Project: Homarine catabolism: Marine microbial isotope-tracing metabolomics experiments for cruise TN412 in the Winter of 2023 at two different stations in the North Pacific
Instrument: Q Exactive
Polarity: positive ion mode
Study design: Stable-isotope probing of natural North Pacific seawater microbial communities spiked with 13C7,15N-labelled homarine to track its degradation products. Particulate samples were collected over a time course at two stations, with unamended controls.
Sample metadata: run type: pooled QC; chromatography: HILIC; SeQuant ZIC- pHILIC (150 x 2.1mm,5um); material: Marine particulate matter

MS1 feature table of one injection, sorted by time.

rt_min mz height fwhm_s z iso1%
1.64 98.985 3.0e5 7 - -
1.64 180.160 2.0e5 8 - -
1.64 221.170 1.6e5 32 2 35
1.64 107.071 1.5e5 8 - -
1.64 211.110 1.4e5 6 - -
1.64 410.202 1.2e5 11 - -
1.64 300.217 9.8e4 10 - -
1.64 197.117 7.9e4 13 - -
1.64 342.228 7.2e4 20 - -
1.64 129.070 7.1e4 16 - -
1.64 302.233 6.3e4 13 - -
1.64 140.011 6.0e4 6 - -
1.64 171.117 5.6e4 20 - -
1.64 117.070 5.5e4 17 - -
1.64 256.167 5.3e4 10 - -
1.64 496.275 5.2e4 8 - -
1.64 366.227 5.1e4 30 - -
1.64 107.086 5.0e4 29 - -
1.64 305.174 4.5e4 16 - -
1.64 416.249 4.5e4 12 - -
1.64 295.066 4.2e4 6 - -
1.64 592.829 3.9e4 21 - -
1.64 400.306 3.7e4 30 - -
1.64 113.060 3.5e4 24 - -
1.64 303.157 3.5e4 18 - -
1.64 389.195 3.4e4 8 - -
1.64 112.200 3.3e4 28 - -
1.66 370.208 9.4e4 14 - -
1.66 89.060 7.7e4 10 - -
1.66 326.232 7.5e4 13 - -
1.66 115.076 6.9e4 16 - -
1.66 149.060 6.3e4 10 - -
1.66 147.081 5.9e4 21 - -
1.66 295.154 5.9e4 8 - -
1.66 366.176 5.0e4 7 - -
1.66 392.243 4.7e4 22 - -
1.66 181.123 4.7e4 17 - -
1.66 183.117 4.7e4 14 - -
1.66 208.191 3.8e4 8 - -
1.66 137.096 3.6e4 18 - -
1.66 332.280 3.4e4 14 - -
1.66 153.091 3.4e4 27 - -
1.66 289.257 3.2e4 21 - -
1.67 349.201 8.2e4 26 - -
1.67 520.333 5.3e4 21 - -
1.67 223.133 3.4e4 13 - -
1.69 196.170 2.2e5 14 - -
1.69 253.144 7.1e4 16 - -
1.69 109.102 7.0e4 26 - -
1.69 410.254 6.8e4 18 - -
1.69 275.126 6.1e4 10 - -
1.69 105.045 4.9e4 30 - -
1.69 398.290 3.9e4 19 - -
1.69 135.117 3.6e4 20 - -
1.69 286.212 3.6e4 9 - -
1.69 119.050 3.5e4 10 - -
1.69 199.170 3.2e4 23 - -
1.70 171.149 2.1e5 22 - -
1.70 298.202 1.2e5 11 - -
1.70 476.307 1.1e5 16 - -
1.70 133.086 9.3e4 8 - -
1.70 281.139 8.8e4 9 - -
1.70 372.223 7.8e4 10 - -
1.70 135.081 7.0e4 19 - -
1.70 281.175 5.4e4 18 - -
1.70 159.117 5.1e4 22 - -
1.70 183.102 4.6e4 19 - -
1.70 195.138 4.5e4 16 - -
1.70 209.154 3.5e4 30 - -
1.70 676.812 3.4e4 9 - -
1.70 334.295 3.3e4 11 - -
1.70 304.285 3.2e4 24 - -
1.72 104.071 3.2e5 10 - -
1.72 73.066 1.0e5 11 - -
1.72 326.196 8.9e4 10 - -
1.72 149.117 8.6e4 12 - -
1.72 97.065 5.8e4 16 - -
1.72 384.238 5.5e4 19 - -
1.72 412.270 5.4e4 24 - -
1.72 274.201 3.5e4 16 - -
1.73 91.055 3.1e5 83 1 10
1.73 93.070 1.9e5 75 - -
1.73 216.196 6.3e4 15 - -
1.73 97.089 4.3e4 77 - -
1.73 400.916 3.8e4 8 - -
1.73 215.077 3.5e4 7 - -
1.75 246.243 2.2e5 24 1 19
1.75 199.189 9.3e4 15 - -
1.75 375.215 4.4e4 17 - -
1.75 249.149 4.3e4 6 - -
1.75 139.098 3.9e4 5 - -
1.75 186.149 3.6e4 8 - -
1.75 283.139 3.2e4 8 - -
1.76 99.092 3.0e5 6 - -
1.76 366.213 2.9e5 8 - -
1.76 432.281 2.1e5 13 1 20
1.76 121.065 1.6e5 17 - -
1.76 288.254 1.6e5 21 - -
1.76 193.144 1.3e5 8 - -
1.76 279.159 1.1e5 22 - -
